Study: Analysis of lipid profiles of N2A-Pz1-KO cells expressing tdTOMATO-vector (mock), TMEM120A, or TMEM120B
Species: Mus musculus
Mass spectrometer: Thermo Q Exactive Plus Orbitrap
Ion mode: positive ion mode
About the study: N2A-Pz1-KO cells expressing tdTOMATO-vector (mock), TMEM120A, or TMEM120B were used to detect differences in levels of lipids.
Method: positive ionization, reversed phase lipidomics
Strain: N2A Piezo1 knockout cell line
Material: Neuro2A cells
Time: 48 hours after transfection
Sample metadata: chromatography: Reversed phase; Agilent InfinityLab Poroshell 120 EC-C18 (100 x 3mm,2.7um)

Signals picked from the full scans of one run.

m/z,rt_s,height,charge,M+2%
702.639,917,5.4e5,1,-
969.835,917,2.7e5,1,-
637.516,917,2.7e5,-,-
948.741,917,2.2e5,-,-
663.589,918,1.4e6,-,-
641.608,918,1.2e6,-,-
742.728,918,1.0e6,1,16
675.589,918,5.0e5,-,-
533.884,918,4.9e5,-,-
630.567,918,3.5e5,-,-
754.728,918,3.1e5,1,-
730.692,918,3.0e5,-,-
716.655,918,2.9e5,1,-
678.639,918,2.5e5,-,-
576.535,918,1.9e5,-,-
685.653,919,1.1e6,-,-
583.508,919,9.0e5,1,-
814.713,919,7.7e5,1,-
1424.391,919,6.1e5,-,-
1428.388,919,5.1e5,1,-
660.594,919,4.2e5,1,-
840.764,919,3.0e5,1,-
712.682,919,2.6e5,-,-
689.605,919,2.3e5,-,-
625.968,919,3.5e5,-,-
620.561,919,2.8e5,-,-
699.670,919,2.1e5,-,-
632.561,920,1.5e6,1,-
840.729,920,7.5e5,1,-
701.605,920,6.2e5,1,-
866.780,920,4.2e5,1,-
758.687,920,2.3e5,-,-
684.613,921,1.2e6,1,-
553.519,921,5.3e5,1,-
620.606,921,3.0e5,-,-
724.717,921,2.9e5,-,-
866.745,921,2.6e5,1,-
367.336,921,2.3e5,-,-
676.593,921,2.2e5,-,-
1498.409,922,6.1e5,1,-
